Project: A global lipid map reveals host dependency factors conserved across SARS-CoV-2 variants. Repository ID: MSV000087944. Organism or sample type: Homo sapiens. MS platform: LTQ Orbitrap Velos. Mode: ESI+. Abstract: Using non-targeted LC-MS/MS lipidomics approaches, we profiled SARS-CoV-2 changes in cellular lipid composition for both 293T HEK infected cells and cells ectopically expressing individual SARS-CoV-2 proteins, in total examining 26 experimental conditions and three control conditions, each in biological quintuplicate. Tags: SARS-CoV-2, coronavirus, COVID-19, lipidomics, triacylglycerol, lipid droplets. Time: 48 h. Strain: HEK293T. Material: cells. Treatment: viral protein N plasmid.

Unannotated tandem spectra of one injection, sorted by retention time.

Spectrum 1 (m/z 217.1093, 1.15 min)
85.0367	2
86.9904	8
119.1417	1
129.1157	9
133.0787	1
152.9698	4
155.1623	100
159.1858	10
176.1761	5
199.2000	52

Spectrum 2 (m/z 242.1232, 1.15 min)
142.1576	15
199.1541	9
206.2006	26
207.1575	30
223.2156	14
225.2681	100

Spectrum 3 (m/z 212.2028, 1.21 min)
86.1147	100
100.0841	4
123.1582	14
124.1497	12
127.0279	5
136.1263	13
150.1773	12
156.0877	11
166.1791	5
179.1443	23
194.2498	47
195.2000	42

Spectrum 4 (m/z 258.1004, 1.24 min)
104.8874	2
121.9007	2
127.0857	2
130.9517	2
222.9614	2
235.8221	2
240.2556	2
258.0969	100

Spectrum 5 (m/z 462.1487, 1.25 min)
199.0224	1
211.2248	3
243.1640	3
265.0373	2
335.1417	5
341.1169	6
377.1162	6
402.7967	3
443.4578	13
444.4390	25
445.2113	100

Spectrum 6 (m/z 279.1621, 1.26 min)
57.0720	2
109.0899	2
137.1779	6
145.1278	2
149.1039	19
151.1324	12
166.9958	11
179.0563	1
180.2277	4
204.9855	100
216.2628	4
234.9314	2
251.2361	2
261.2917	36

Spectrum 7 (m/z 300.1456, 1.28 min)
135.1044	11
149.1270	7
151.1152	24
169.1175	14
171.9123	11
214.8893	13
239.7675	16
271.1149	11
272.1905	9
274.9625	19
282.0806	47
283.1411	100

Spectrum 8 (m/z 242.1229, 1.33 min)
95.0272	32
123.1429	22
182.0243	12
200.2110	35
201.1830	19
207.2072	10
214.2647	5
224.2579	100

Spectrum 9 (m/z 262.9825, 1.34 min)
104.9868	46
125.0857	13
137.1647	32
151.1683	23
160.1712	15
160.9107	12
202.1602	7
203.1172	5
205.1624	6
217.1797	33
226.2527	7
245.2733	100
246.2641	20

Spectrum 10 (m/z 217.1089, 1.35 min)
111.1009	4
133.0920	5
155.0528	100
158.0936	16
171.0936	4
173.1880	64
175.1711	8
199.0961	85

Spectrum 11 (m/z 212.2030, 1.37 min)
118.0810	6
122.1101	10
126.1504	13
136.1102	100
138.1214	11
152.0318	30

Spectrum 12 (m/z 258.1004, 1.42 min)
98.8847	2
106.1351	2
153.1233	2
191.9355	2
241.0828	2
249.0461	2
258.0970	100

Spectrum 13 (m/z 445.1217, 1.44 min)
221.1750	3
325.2646	2
341.0309	11
343.1848	2
345.0993	3
363.0319	24
364.1054	2
370.1048	2
385.0797	3
387.2004	10
399.4165	3
419.7880	3
427.0165	4
429.1203	100

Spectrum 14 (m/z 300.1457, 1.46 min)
157.0680	15
187.1830	23
198.9912	19
223.0282	16
230.1485	25
241.0552	17
244.1824	17
255.1732	12
267.8197	22
269.2031	48
271.2532	24
281.2468	23
282.2787	92
283.1313	100

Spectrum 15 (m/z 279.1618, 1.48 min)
95.0714	46
145.1896	39
164.9629	43
194.7741	43
196.9279	44
220.9726	100
228.1543	41
235.9526	47

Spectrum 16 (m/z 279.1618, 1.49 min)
81.1146	10
87.1136	19
141.0475	8
149.0520	51
163.0906	4
177.2105	7
180.8366	5
197.0147	16
205.0634	100
206.0301	3
219.2297	9
221.0760	20
254.9789	6
261.1615	52

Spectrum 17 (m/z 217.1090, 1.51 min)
95.0909	2
111.0798	6
155.1134	100
158.0911	6
173.1562	35
199.1430	98

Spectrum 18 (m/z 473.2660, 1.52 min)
267.2242	60
353.1736	24
357.3521	48
360.9188	16
391.1290	74
404.9275	41
413.1281	26
415.1415	37
431.0309	38
438.3265	14
441.3026	33
455.0513	100
456.2643	81
463.9158	46

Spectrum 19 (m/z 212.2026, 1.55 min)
86.1079	100
124.0911	6
136.0775	21
140.1526	36
155.0168	3
195.2455	59

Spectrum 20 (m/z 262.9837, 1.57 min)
105.0644	100
181.2095	32
202.2588	4
203.1638	50
245.0126	35

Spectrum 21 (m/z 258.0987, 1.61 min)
92.9246	2
116.9251	2
156.8783	2
173.0353	2
178.0438	2
238.0784	2
242.0985	2
258.0970	100

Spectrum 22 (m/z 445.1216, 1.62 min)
272.1175	2
309.2506	2
315.2805	2
339.1651	2
341.1212	20
350.3315	2
361.2043	5
362.9090	21
382.3341	3
385.0143	4
401.0351	4
427.1808	3
428.3566	11
429.1166	100

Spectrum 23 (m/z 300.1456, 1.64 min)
72.0745	5
99.1084	3
109.0219	5
125.1011	7
167.0943	6
195.1865	19
202.2462	11
225.2778	18
230.1732	3
241.0244	18
259.0918	9
277.2219	4
282.3085	100
283.3045	39

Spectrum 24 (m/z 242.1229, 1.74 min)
83.0428	13
88.1024	3
89.1061	6
141.9513	18
206.8383	11
210.2327	4
224.2477	100
225.2152	81

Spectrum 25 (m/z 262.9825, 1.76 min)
105.0602	75
109.1304	7
128.9909	9
159.1107	7
187.1012	11
203.1056	19
205.1107	38
221.2527	22
235.1960	4
244.2107	9
245.2261	100

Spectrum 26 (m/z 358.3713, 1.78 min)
133.1318	18
209.2413	28
228.2186	10
248.2447	49
266.1277	53
266.8739	17
272.9322	58
283.3224	56
284.2624	11
297.2385	10
298.2331	44
300.1690	25
326.3161	31
341.3011	100

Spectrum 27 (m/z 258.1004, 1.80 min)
100.0041	2
116.9023	2
147.8393	2
169.9723	2
172.8960	2
219.9752	2
221.2625	2
225.2425	2
237.0421	2
258.0971	100

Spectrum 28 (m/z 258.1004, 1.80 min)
81.0843	14
166.1824	10
217.0056	36
223.1078	8
240.1699	5
241.1367	100

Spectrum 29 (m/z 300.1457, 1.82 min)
106.1082	35
125.1673	4
143.1526	7
143.8207	6
145.1837	6
147.1000	6
199.2103	4
237.2786	31
240.1805	12
282.3422	100
283.2742	55

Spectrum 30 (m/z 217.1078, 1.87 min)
71.0936	3
111.0702	2
147.1819	3
155.1790	100
158.0569	8
173.0870	95
199.1607	98

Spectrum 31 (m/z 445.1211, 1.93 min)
255.3096	4
262.9999	3
273.8007	2
327.1036	2
329.2994	1
341.1367	9
348.2743	1
356.3435	3
360.0803	5
363.1677	14
371.3014	4
427.1506	13
429.1403	100
437.0175	3

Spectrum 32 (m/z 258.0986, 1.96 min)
96.0723	2
100.0185	2
103.8992	2
187.9810	2
208.0029	2
258.0971	100

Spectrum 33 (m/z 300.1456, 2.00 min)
71.0377	12
137.0633	8
182.0564	7
184.1528	9
227.1834	4
231.2427	4
253.2314	12
258.0919	6
259.1521	4
276.8185	18
282.3376	50
283.2896	100

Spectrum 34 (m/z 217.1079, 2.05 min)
83.0464	4
129.1098	19
155.1406	89
158.1727	37
161.0173	12
173.2026	100
199.1904	51

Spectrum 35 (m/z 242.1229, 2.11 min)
149.1453	35
196.2017	100
200.2580	34
210.0954	21

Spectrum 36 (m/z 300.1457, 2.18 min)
95.9487	12
105.0186	7
125.1118	11
179.2207	20
201.1851	8
226.1494	18
237.0840	14
242.1281	3
259.0632	19
264.1276	8
268.2932	100
274.0986	12
282.2899	46
283.1128	35

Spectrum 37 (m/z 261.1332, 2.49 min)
129.0802	20
138.1364	6
149.1835	9
155.1626	13
163.1924	10
187.1145	8
193.1796	8
199.1852	27
205.2015	8
207.2255	6
215.1800	40
215.8289	9
229.2559	9
243.1801	100

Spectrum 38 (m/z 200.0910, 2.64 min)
98.9393	15
122.0927	6
140.0266	31
154.1819	32
168.1163	12
171.1239	17
172.1404	52
182.1506	100

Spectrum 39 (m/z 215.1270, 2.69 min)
71.0882	7
118.0049	12
127.1708	16
128.0232	3
128.9919	41
131.0367	8
144.0886	6
147.1683	6
148.8678	30
154.1529	3
168.1084	8
179.2090	20
183.1784	23
197.1768	100

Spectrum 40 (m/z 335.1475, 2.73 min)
105.9398	1
112.0853	1
186.9900	1
238.7283	1
274.1794	3
302.0701	1
335.1481	100

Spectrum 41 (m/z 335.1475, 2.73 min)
81.0514	5
91.0987	5
242.2800	7
247.2161	10
253.1914	14
271.2225	14
275.2350	5
276.2129	10
299.1115	7
303.3036	19
317.2007	100
318.2712	10
326.0001	7
327.3184	7

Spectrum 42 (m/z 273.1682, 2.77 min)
139.1657	24
152.1607	26
165.1763	45
184.1511	36
185.1719	16
187.2309	12
199.2267	18
209.2299	12
227.2041	35
228.2584	13
235.2982	17
241.1929	19
243.1515	25
255.2426	100

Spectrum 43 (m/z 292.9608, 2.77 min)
112.0139	1
128.9538	100
224.0961	1

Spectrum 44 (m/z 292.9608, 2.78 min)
101.0835	6
129.0030	100
137.0575	3
149.1063	6
151.0540	4
165.2103	3
193.2434	6
231.2304	6
235.2368	3
237.2277	6
239.2316	9
257.2125	17
275.1302	51
276.1164	9

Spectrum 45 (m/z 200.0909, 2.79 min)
106.0655	1
171.0771	4
200.0905	100

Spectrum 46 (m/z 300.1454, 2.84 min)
117.1574	10
130.9893	8
139.1214	13
151.1110	8
152.1501	9
197.1707	6
211.2676	20
237.1947	9
265.2075	38
267.2859	8
268.2848	21
272.2225	8
282.2806	79
283.2426	100

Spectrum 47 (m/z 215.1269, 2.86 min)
126.1565	17
127.0250	14
145.1186	9
147.0598	23
155.0812	31
157.0450	5
159.1236	43
173.0990	70
183.1025	31
197.1804	100

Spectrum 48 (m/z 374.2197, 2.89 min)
100.1044	34
136.1250	20
239.2834	25
277.1963	23
304.2036	73
312.3134	55
313.3736	34
316.0135	20
338.1103	32
339.2107	21
355.2953	16
356.2750	100
357.2860	55
358.1253	17

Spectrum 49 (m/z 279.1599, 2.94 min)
135.1617	7
137.0957	7
148.9652	17
165.1799	10
169.1537	7
183.1851	7
189.0968	7
205.0392	71
219.1518	20
221.1479	17
233.2127	12
243.2007	49
251.2885	6
261.2234	100

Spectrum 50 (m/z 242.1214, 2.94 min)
241.1042	6
241.2655	6
242.0880	12
242.1217	100
242.1482	17
242.1747	7
242.2086	6
242.2483	4
242.2851	2

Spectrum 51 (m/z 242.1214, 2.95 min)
96.1332	9
130.1171	4
160.0498	8
166.1988	4
170.2089	11
184.1373	6
198.1869	17
200.1471	17
205.2435	11
206.7879	9
214.2598	6
224.1010	100

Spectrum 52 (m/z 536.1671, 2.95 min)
247.1302	3
281.1437	39
298.9816	7
319.1643	11
425.1608	9
451.1463	4
477.4005	5
478.3749	7
490.2571	3
500.1121	5
502.4444	14
503.2551	54
517.5657	9
519.0380	100

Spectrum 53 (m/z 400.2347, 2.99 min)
102.1259	25
199.0479	24
256.2979	17
297.0602	20
299.0094	29
300.2564	81
302.3135	34
311.2954	17
313.1881	16
339.3144	38
341.3125	19
342.1589	48
382.2531	100
383.3012	60

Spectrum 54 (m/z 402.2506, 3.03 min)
188.0606	13
283.1855	12
292.3487	13
315.2262	41
321.2621	17
339.3475	18
340.8354	12
342.2370	19
344.2511	62
366.3415	34
370.2642	20
384.2004	100
385.2765	52
393.0902	48

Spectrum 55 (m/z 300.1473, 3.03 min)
145.1264	5
182.0991	10
196.0981	7
199.1537	6
232.2629	6
240.2276	14
242.1888	8
251.2145	7
253.2318	36
254.3148	100
281.1826	16
282.1895	40
283.2341	90
284.2180	5

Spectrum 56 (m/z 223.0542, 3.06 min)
107.9330	13
133.8275	13
193.8097	14
205.2304	14
223.0536	100

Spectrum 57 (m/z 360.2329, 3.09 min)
143.8830	34
189.1650	30
225.1775	85
273.8106	31
278.2413	32
290.1785	37
296.1707	22
299.3409	23
324.3690	31
325.3161	40
328.2761	34
332.3053	34
342.3240	100
343.2720	57

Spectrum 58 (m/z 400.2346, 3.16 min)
199.1526	29
237.2536	12
299.2144	93
300.1346	100
336.2666	15
337.3353	22
354.2856	12
364.3156	13
365.1864	25
381.4286	19
382.3187	74
383.2973	73
390.6577	12
391.8295	11

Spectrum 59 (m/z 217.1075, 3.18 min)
83.0493	3
87.0055	9
129.0665	2
133.0922	6
138.1744	5
142.1601	8
142.9926	2
155.1226	56
156.1140	11
157.0325	3
173.1165	67
175.9085	6
185.1791	10
199.1311	100

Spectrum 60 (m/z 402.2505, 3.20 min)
88.0683	39
261.8059	17
295.9820	22
303.2000	20
323.3722	18
328.2047	16
339.2701	20
344.3600	32
356.2216	16
358.3055	16
364.3589	22
366.3669	28
384.3330	100
385.1987	55
